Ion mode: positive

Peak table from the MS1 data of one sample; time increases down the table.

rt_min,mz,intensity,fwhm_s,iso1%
13.72,186.983,4.8e1,5,-
13.72,376.324,4.1e1,4,-
13.72,115.969,3.9e1,11,-
13.72,458.238,1.5e1,3,-
13.72,114.076,1.3e1,9,-
13.72,562.588,7.1e0,4,-
13.73,113.962,2.6e1,9,-
13.73,196.002,2.2e1,4,-
13.74,399.317,4.0e1,5,-
13.74,101.507,1.1e1,8,-
13.75,154.976,4.6e1,5,-
13.75,145.962,3.2e1,6,-
13.76,111.522,6.5e1,54,-
13.76,474.374,1.9e1,4,-
13.76,489.428,8.2e0,4,-
13.77,112.521,3.9e1,16,-
13.77,101.070,2.2e1,3,-
13.77,114.018,1.4e1,5,-
13.77,451.158,6.6e0,5,-
13.78,113.015,3.9e1,7,-
13.78,115.969,2.9e1,3,-
13.78,464.428,1.3e1,5,-
13.78,337.283,1.0e2,4,-
13.78,443.345,2.6e1,4,-
13.79,608.610,1.2e1,3,-
13.80,429.315,5.4e1,5,-
13.80,538.528,1.6e1,3,-
13.80,339.298,9.1e0,5,-
13.80,575.416,8.8e0,4,-
13.81,142.990,2.3e1,9,-
13.81,478.459,1.6e1,5,-
13.81,439.390,7.1e0,4,-
13.82,141.001,4.8e1,8,-
13.82,101.075,3.2e1,4,-
13.82,153.980,6.8e0,4,-
13.83,284.919,1.8e1,2,-
13.84,691.424,2.9e1,5,-
13.84,474.321,1.0e1,4,-
13.85,183.977,1.8e1,5,-
13.85,114.019,1.4e1,6,-
13.86,658.514,1.4e1,4,-
13.87,125.969,2.0e1,6,-
13.88,113.968,2.2e1,6,-
13.89,263.249,1.7e1,4,-
13.89,385.300,3.8e1,4,-
13.89,101.072,2.9e1,8,-
13.89,355.291,1.8e1,5,-
13.89,524.557,1.0e1,4,-
13.89,114.071,8.1e0,10,-
13.89,605.185,7.1e0,5,-
13.90,184.991,8.4e1,14,-
13.91,137.969,2.3e1,3,-
13.92,578.559,1.3e1,5,-
13.93,466.448,2.0e1,4,-
13.94,578.188,5.7e1,4,-
13.94,186.981,3.8e1,6,-
13.96,562.540,1.8e1,6,-
13.97,506.255,9.2e1,3,-
13.97,184.995,8.1e1,4,-
13.97,457.234,4.1e1,9,-
13.97,125.977,1.1e1,6,-
13.98,553.555,1.5e1,5,-
13.98,582.222,1.4e1,5,-
13.99,965.545,7.1e1,4,60
13.99,270.100,6.7e1,7,-
13.99,141.002,5.2e1,5,-
13.99,154.974,3.2e1,6,-
13.99,509.288,2.6e1,3,-
13.99,100.013,2.2e1,20,-
14.00,302.988,7.1e1,6,-
14.00,142.997,3.0e1,6,-
14.00,604.568,1.6e1,8,-
14.00,101.012,1.1e1,5,-
14.01,466.272,7.2e1,7,-
14.01,540.198,6.3e1,5,-
14.01,223.996,5.8e1,10,-
14.01,607.186,2.8e1,3,-
14.01,562.531,1.2e1,6,-
14.02,448.265,6.7e1,6,-
14.02,290.616,5.4e1,15,-
14.02,501.365,1.9e1,3,-
14.03,337.282,7.8e1,14,-
14.04,113.019,4.0e1,18,-
14.05,100.012,1.9e1,9,-
14.05,117.963,1.7e1,7,-
14.05,541.534,8.1e0,4,-
14.05,313.267,3.8e1,3,-
14.06,417.250,4.9e1,21,-
14.06,1022.491,1.9e1,4,-
14.07,184.995,8.8e1,13,-
14.07,540.207,7.1e1,5,-
14.07,304.980,3.4e1,5,-
14.07,284.919,2.1e1,3,-
14.07,543.198,2.0e1,3,-
14.09,443.328,3.1e1,7,-
14.09,101.072,2.8e1,2,-
14.09,154.973,2.6e1,4,-
14.09,594.579,1.8e1,4,-
14.10,352.327,9.3e1,7,-
14.10,537.200,5.7e1,5,-
14.10,685.105,1.5e1,6,-
14.11,592.585,1.8e1,4,-
14.11,302.984,8.8e1,7,-
14.11,467.260,2.6e1,5,-
14.12,125.970,1.7e1,3,-
14.12,144.990,1.6e1,3,-
14.13,270.100,7.1e1,10,-
14.13,261.230,4.8e1,5,-
14.14,578.196,8.7e1,5,-
14.14,965.547,7.4e1,5,-
14.14,438.415,2.2e1,5,-
14.14,494.460,1.6e1,4,-
14.16,1009.564,1.3e1,3,-
14.16,452.412,2.6e1,3,-
14.17,537.189,4.5e1,3,-
14.17,145.955,2.2e1,4,-
14.19,734.455,8.8e1,4,-
14.19,536.189,3.1e1,8,-
14.19,492.455,2.2e1,3,-
14.19,468.505,1.5e1,5,-
14.20,507.284,2.9e1,4,-
14.20,125.971,1.0e1,3,-
14.21,540.208,5.8e1,6,-
14.21,143.968,5.2e1,5,-
14.21,141.003,5.0e1,7,-
14.21,112.521,3.6e1,3,-
14.22,578.209,8.4e1,6,-
14.22,271.101,3.8e1,6,-
14.22,223.996,5.7e1,4,-
14.23,616.421,3.5e1,4,-
14.23,494.473,2.7e1,4,-
14.23,574.530,2.1e1,5,-
14.23,608.620,1.6e1,7,-
14.23,577.550,1.6e1,4,-
14.23,496.480,1.6e1,4,-
14.23,676.695,1.1e1,5,-
14.25,145.966,2.5e1,7,-
14.25,385.201,1.5e1,5,-
14.26,182.970,9.0e1,32,-
14.26,504.454,2.1e1,2,-
14.27,493.472,1.4e1,6,-
14.27,125.967,1.0e1,6,-
14.28,290.623,5.4e1,6,-
14.28,987.521,4.8e1,5,-
14.28,618.411,4.0e1,7,-
14.28,466.446,3.8e1,5,-
14.28,636.649,2.1e1,4,-
14.28,597.404,1.9e1,3,-
14.28,556.508,1.4e1,3,-
14.28,100.959,9.7e0,5,-
14.29,578.195,7.9e1,12,-
14.29,537.191,4.6e1,5,-
14.29,573.394,3.9e1,4,-
14.29,607.155,2.6e1,6,-
14.30,599.413,1.1e2,7,-
14.30,483.275,9.0e1,5,-
14.30,540.200,6.0e1,8,-
14.30,598.417,2.3e1,3,-
14.30,456.458,1.5e1,3,-
14.31,100.010,2.0e1,11,-
14.31,270.604,1.5e1,5,-
14.32,184.989,8.3e1,7,-
14.32,448.253,5.2e1,5,-
14.32,115.969,2.2e1,4,-
14.32,178.998,1.8e1,4,-
14.32,566.561,3.2e1,4,-
14.32,110.017,2.4e1,6,-
14.32,183.966,1.8e1,3,-
14.33,438.386,2.2e1,4,-
14.34,466.260,5.3e1,3,-
14.34,482.454,4.1e1,5,-
14.34,507.259,3.3e1,5,-
14.34,554.569,3.3e1,4,-
14.34,494.481,3.3e1,5,-
14.34,518.475,2.5e1,3,-
14.34,649.652,1.0e1,5,-
14.35,541.204,8.2e1,5,-
14.35,186.985,3.8e1,12,-
14.36,483.284,9.9e1,4,-
14.36,184.994,8.7e1,6,-
14.36,182.971,7.9e1,5,-
14.36,143.968,6.7e1,12,-
14.36,270.106,6.7e1,4,-
14.36,639.133,2.2e1,4,-
14.37,443.337,7.3e1,5,-
14.37,140.996,5.9e1,6,-
14.37,532.479,2.4e1,3,-
14.37,291.619,2.4e1,4,-
14.37,484.271,2.3e1,4,-
14.37,100.016,1.6e1,5,-
14.37,440.453,1.1e1,4,-
14.38,158.971,1.7e1,3,-
14.39,138.974,2.0e1,8,-
14.39,602.575,1.4e1,5,-
14.39,1022.460,9.7e0,3,-
14.40,113.018,4.3e1,15,-
14.40,480.464,4.2e1,9,-
14.40,618.603,2.9e1,5,-
14.40,241.892,2.6e1,2,-
14.40,114.077,1.3e1,7,-
14.40,709.089,1.2e1,4,-
14.41,111.525,6.5e1,5,-
14.41,112.521,3.8e1,11,-
14.41,550.524,2.8e1,5,-
14.41,594.595,2.6e1,5,-
14.41,512.511,2.4e1,4,-
14.41,178.991,1.2e1,4,-
14.42,443.323,4.4e1,4,-
14.42,607.170,2.2e1,5,-
14.42,457.228,2.0e1,5,-
14.43,454.448,2.5e1,6,-
14.43,508.500,3.8e1,6,-
14.43,101.012,1.4e1,4,-
14.44,464.429,2.6e1,6,-
14.44,272.089,6.1e0,5,-
14.45,141.979,6.8e1,4,-
14.45,223.993,6.3e1,4,-
14.45,270.103,3.7e1,6,-
14.45,114.012,9.1e0,4,-
14.46,504.460,2.4e1,4,-
14.46,178.998,2.1e1,5,-
14.46,581.603,1.3e1,4,-
14.47,186.979,3.7e1,4,-
14.47,516.454,2.4e1,5,-
14.47,541.537,2.0e1,4,-
14.47,179.003,1.1e1,4,-
14.48,243.897,4.3e1,4,-
14.48,110.025,1.9e1,4,-
14.48,614.587,1.9e1,2,-
14.48,619.575,1.8e1,5,-
14.48,547.524,8.1e0,5,-
14.49,138.981,2.3e1,4,-
14.49,580.581,3.5e1,6,-
14.49,534.498,3.4e1,3,-
14.49,606.591,2.5e1,5,-
14.50,632.615,3.2e1,4,-
14.50,145.958,2.8e1,7,-
14.50,141.953,2.4e1,4,-
14.50,526.536,2.0e1,4,-
14.50,295.895,6.1e0,3,-
14.50,102.094,6.1e0,5,-
14.51,592.584,3.2e1,7,-
14.52,520.490,3.6e1,4,-
14.52,562.528,3.4e1,3,-
14.52,690.698,2.3e1,4,-
14.52,633.452,1.8e1,4,-
14.53,101.011,1.3e1,4,-
14.54,182.967,1.0e2,12,-
14.54,647.635,1.8e1,5,-
14.54,631.610,1.2e1,6,-
14.54,141.988,6.5e1,6,-
14.54,245.893,2.1e1,5,-
14.55,184.990,8.9e1,17,-
14.55,243.892,4.9e1,7,-
14.55,110.020,2.3e1,6,-
14.55,117.975,6.1e0,3,-
14.57,143.965,7.2e1,2,-
14.57,506.474,5.1e1,4,-
14.57,101.072,3.7e1,19,-
14.57,552.547,3.7e1,6,-
14.57,518.473,3.2e1,6,-
14.57,480.456,3.2e1,5,-
14.57,612.629,2.2e1,7,-
14.57,454.442,2.1e1,4,-
14.57,114.021,1.0e1,6,-
14.58,183.966,2.1e1,7,-
14.58,586.524,1.8e1,3,-
14.58,156.993,1.4e1,7,-
14.59,468.455,3.6e1,4,-
14.59,115.965,2.7e1,8,-
14.59,313.925,1.8e1,3,-
14.59,591.578,1.5e1,4,-
14.59,258.914,7.1e0,4,-
14.60,111.523,6.2e1,6,-
14.60,112.519,4.0e1,24,-
14.60,568.584,3.6e1,7,-
14.60,114.081,1.2e1,5,-
14.61,508.495,5.3e1,11,-
14.62,140.994,5.2e1,4,-
14.62,506.262,2.1e1,3,-
14.62,149.031,1.3e1,5,-
14.63,141.000,5.7e1,9,-
14.63,494.476,4.9e1,4,-
14.63,640.573,1.9e1,3,-
14.63,428.424,1.2e1,4,-
14.64,522.510,4.4e1,9,-
14.64,113.017,4.2e1,13,-
14.64,660.658,3.1e1,4,-
14.64,623.651,2.1e1,4,-
14.64,519.476,2.1e1,10,-
14.64,114.015,1.0e1,4,-
14.65,182.971,9.6e1,9,-
14.65,143.964,8.5e1,4,-
14.65,144.993,1.7e1,6,-
14.65,484.486,3.2e1,6,-
14.65,642.596,1.8e1,4,-
14.65,117.963,1.5e1,5,-
14.66,547.474,2.3e1,5,-
14.66,137.971,2.0e1,6,-
14.66,819.268,1.6e1,4,-
14.66,100.960,1.3e1,4,-
14.67,492.455,3.8e1,15,-
14.67,115.962,1.7e1,5,-
14.68,243.886,4.9e1,4,-
14.68,524.512,3.6e1,3,-
14.68,145.964,3.4e1,4,-
14.68,454.431,3.1e1,4,-
14.68,646.611,3.1e1,6,-
14.68,533.489,1.6e1,5,-
14.69,529.402,6.6e1,4,-
14.69,660.689,3.0e1,4,-
14.69,490.447,2.4e1,3,-
14.69,452.447,1.3e1,4,-
14.69,101.008,9.3e0,5,-
14.71,560.525,4.7e1,4,-
14.71,521.502,2.7e1,5,-
14.71,525.580,8.0e0,4,-
14.71,652.671,2.1e1,9,-
14.71,727.497,1.9e1,7,-
14.71,645.607,1.4e1,4,-
14.72,143.967,7.3e1,7,-
14.72,549.529,2.8e1,6,-
14.72,619.628,2.0e1,6,-
14.72,700.662,1.4e1,3,-
14.73,505.242,2.8e1,6,-
14.73,115.967,2.7e1,4,-
14.73,531.488,1.6e1,4,-
14.73,100.957,8.1e0,4,-
14.74,634.634,4.1e1,3,-
14.74,518.469,3.9e1,4,-
14.74,478.439,3.4e1,5,-
14.74,651.672,1.3e1,5,-
14.75,454.449,3.2e1,3,-
14.76,110.026,2.3e1,4,-
14.76,641.603,2.0e1,4,-
14.76,562.538,5.2e1,3,-
14.76,673.448,3.2e1,4,-
14.76,354.354,2.7e1,5,-
14.76,577.562,2.3e1,4,-
14.76,424.407,1.2e1,7,-
14.76,720.753,8.1e0,3,-
14.77,873.479,9.8e0,3,-
14.78,534.509,6.5e1,6,-
14.78,354.337,2.6e1,4,-
14.78,631.608,1.6e1,5,-
14.79,143.964,7.0e1,3,-
14.79,579.574,2.9e1,3,-
14.79,245.878,2.3e1,5,-
14.79,399.291,1.0e1,4,-
14.80,566.563,6.7e1,3,-
14.80,580.582,5.8e1,4,-
14.80,672.626,2.4e1,5,-
14.81,510.500,6.3e1,5,-
14.81,548.515,5.2e1,6,-
14.81,633.602,2.7e1,4,-
14.81,516.467,2.4e1,8,-
14.82,578.575,5.7e1,8,-
14.82,492.457,4.6e1,7,-
14.82,114.077,1.1e1,4,-
14.82,550.533,5.8e1,3,-
14.82,519.474,2.4e1,12,-
14.82,658.638,2.3e1,3,-
14.82,101.012,1.0e1,4,-
14.83,622.621,5.2e1,4,-
14.84,521.484,2.8e1,6,-
14.84,469.472,1.6e1,3,-
14.85,496.496,7.6e1,8,-
14.85,536.526,6.2e1,8,55
14.85,630.604,3.9e1,4,-
14.85,470.462,3.4e1,6,-
14.85,483.476,2.4e1,5,-
14.85,442.436,1.6e1,6,-
14.85,687.695,1.4e1,5,-
14.85,653.651,1.4e1,7,-
14.86,223.993,8.4e1,7,-
14.86,562.533,7.1e1,5,-
14.86,113.016,4.9e1,8,-
14.86,504.463,4.4e1,4,-
14.86,484.490,3.9e1,3,-
14.86,561.506,2.6e1,5,-
14.86,516.459,2.3e1,4,-
14.87,510.507,7.5e1,7,-
14.87,524.533,6.9e1,6,-
14.87,112.523,4.8e1,2,-
14.87,634.643,4.5e1,8,-
14.87,482.470,6.1e1,5,-
14.87,631.614,1.8e1,5,-
14.88,504.471,2.7e1,5,-
14.88,183.965,2.1e1,8,-
14.88,485.494,1.7e1,4,-
14.88,341.268,9.1e0,7,-
14.89,636.653,5.2e1,4,-
14.89,468.462,4.4e1,7,-
14.89,466.437,3.5e1,6,-
14.89,633.620,2.9e1,3,-
14.89,113.969,1.5e1,6,-
14.90,494.482,7.1e1,9,-
14.90,512.517,4.8e1,3,-
14.90,640.567,1.5e1,4,-
14.90,698.625,1.4e1,3,-
